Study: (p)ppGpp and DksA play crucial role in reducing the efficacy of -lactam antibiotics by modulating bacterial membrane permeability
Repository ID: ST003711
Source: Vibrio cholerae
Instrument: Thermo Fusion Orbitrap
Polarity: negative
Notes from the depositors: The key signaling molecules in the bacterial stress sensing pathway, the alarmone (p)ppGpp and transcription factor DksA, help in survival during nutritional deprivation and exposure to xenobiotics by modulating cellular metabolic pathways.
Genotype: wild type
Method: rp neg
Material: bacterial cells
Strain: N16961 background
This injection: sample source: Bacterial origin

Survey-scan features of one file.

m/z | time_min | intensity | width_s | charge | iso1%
99.926 | 11.83 | 2.9e4 | 37 | - | -
113.926 | 11.83 | 2.4e4 | 41 | - | -
134.895 | 11.83 | 1.9e4 | 25 | - | -
129.936 | 11.83 | 1.6e4 | 58 | - | -
114.934 | 11.83 | 1.4e4 | 56 | - | -
128.950 | 11.83 | 1.4e4 | 60 | - | -
787.475 | 11.83 | 1.2e4 | 14 | - | -
279.867 | 11.83 | 1.1e4 | 16 | - | -
222.984 | 11.83 | 1.1e4 | 99 | - | -
133.923 | 11.83 | 1.0e4 | 39 | - | -
212.979 | 11.83 | 9.5e3 | 78 | - | -
102.932 | 11.83 | 9.0e3 | 56 | - | -
194.924 | 11.83 | 8.3e3 | 46 | - | -
396.146 | 11.83 | 8.3e3 | 14 | - | -
846.482 | 11.83 | 7.5e3 | 11 | - | -
296.882 | 11.83 | 6.3e3 | 25 | - | -
218.934 | 11.83 | 6.1e3 | 32 | - | -
164.836 | 11.86 | 2.8e4 | 23 | - | -
294.885 | 11.86 | 2.2e4 | 21 | - | -
172.868 | 11.86 | 2.0e4 | 23 | - | -
218.982 | 11.86 | 1.7e4 | 23 | - | -
243.947 | 11.86 | 1.5e4 | 34 | - | -
163.897 | 11.86 | 1.1e4 | 27 | - | -
281.864 | 11.86 | 8.5e3 | 18 | - | -
313.176 | 11.86 | 7.8e3 | 13 | - | -
322.887 | 11.86 | 7.6e3 | 21 | - | -
243.890 | 11.86 | 7.5e3 | 13 | - | -
260.902 | 11.86 | 7.5e3 | 20 | - | -
410.162 | 11.86 | 7.4e3 | 11 | - | -
125.873 | 11.86 | 6.9e3 | 25 | - | -
893.458 | 11.86 | 6.6e3 | 13 | - | -
224.999 | 11.86 | 6.6e3 | 44 | - | -
137.035 | 11.86 | 6.4e3 | 28 | - | -
554.869 | 11.86 | 6.1e3 | 9 | - | -
156.895 | 11.86 | 5.7e3 | 27 | - | -
390.874 | 11.86 | 5.5e3 | 20 | - | -
205.840 | 11.89 | 1.8e4 | 14 | - | -
234.912 | 11.89 | 1.7e4 | 27 | - | -
873.491 | 11.89 | 1.6e4 | 23 | 1 | 44
233.861 | 11.89 | 1.5e4 | 20 | - | -
502.860 | 11.89 | 1.5e4 | 20 | - | -
305.927 | 11.89 | 1.4e4 | 25 | - | -
126.881 | 11.89 | 1.3e4 | 20 | - | -
184.858 | 11.89 | 1.2e4 | 7 | - | -
434.872 | 11.89 | 1.0e4 | 14 | - | -
388.874 | 11.89 | 9.8e3 | 36 | - | -
119.907 | 11.89 | 9.7e3 | 27 | - | -
290.874 | 11.89 | 9.5e3 | 16 | - | -
286.970 | 11.89 | 9.2e3 | 34 | - | -
799.454 | 11.89 | 8.6e3 | 23 | - | -
271.835 | 11.89 | 8.0e3 | 14 | - | -
260.916 | 11.89 | 8.0e3 | 41 | - | -
486.882 | 11.89 | 7.5e3 | 18 | - | -
269.838 | 11.89 | 7.1e3 | 16 | - | -
290.934 | 11.89 | 7.1e3 | 23 | - | -
136.892 | 11.89 | 6.8e3 | 11 | - | -
360.858 | 11.89 | 5.9e3 | 27 | - | -
321.904 | 11.92 | 2.9e4 | 23 | - | -
178.949 | 11.92 | 2.6e4 | 39 | - | -
138.871 | 11.92 | 2.4e4 | 18 | - | -
356.924 | 11.92 | 2.2e4 | 25 | - | -
182.859 | 11.92 | 2.2e4 | 20 | - | -
389.892 | 11.92 | 2.2e4 | 21 | - | -
138.869 | 11.92 | 2.1e4 | 21 | - | -
182.861 | 11.92 | 1.6e4 | 20 | - | -
570.847 | 11.92 | 1.5e4 | 23 | - | -
235.858 | 11.92 | 1.3e4 | 20 | - | -
318.852 | 11.92 | 1.0e4 | 18 | - | -
278.908 | 11.92 | 9.4e3 | 29 | - | -
154.898 | 11.92 | 8.9e3 | 21 | - | -
146.901 | 11.92 | 8.5e3 | 34 | - | -
272.959 | 11.92 | 6.2e3 | 14 | - | -
432.857 | 11.92 | 5.8e3 | 14 | - | -
160.976 | 11.95 | 2.6e4 | 57 | - | -
469.284 | 11.95 | 2.4e4 | 16 | - | -
436.877 | 11.95 | 2.3e4 | 34 | - | -
181.917 | 11.95 | 2.1e4 | 27 | - | -
457.879 | 11.95 | 1.9e4 | 21 | - | -
424.912 | 11.95 | 1.9e4 | 27 | - | -
148.950 | 11.95 | 1.8e4 | 34 | - | -
82.954 | 11.95 | 1.8e4 | 35 | - | -
430.860 | 11.95 | 1.8e4 | 21 | - | -
320.887 | 11.95 | 1.5e4 | 39 | - | -
207.837 | 11.95 | 1.5e4 | 16 | - | -
158.928 | 11.95 | 1.5e4 | 27 | - | -
638.835 | 11.95 | 1.5e4 | 21 | - | -
566.835 | 11.95 | 1.4e4 | 25 | - | -
498.848 | 11.95 | 1.4e4 | 29 | - | -
140.868 | 11.95 | 1.3e4 | 20 | - | -
328.881 | 11.95 | 1.3e4 | 23 | - | -
525.867 | 11.95 | 1.3e4 | 30 | - | -
524.850 | 11.95 | 1.3e4 | 34 | - | -
492.899 | 11.95 | 1.2e4 | 29 | - | -
358.861 | 11.95 | 1.2e4 | 18 | - | -
199.851 | 11.95 | 1.1e4 | 20 | - | -
284.925 | 11.95 | 1.0e4 | 25 | - | -
871.475 | 11.95 | 1.0e4 | 23 | - | -
94.925 | 11.95 | 9.7e3 | 30 | - | -
246.937 | 11.95 | 9.4e3 | 23 | - | -
150.947 | 11.95 | 8.3e3 | 30 | - | -
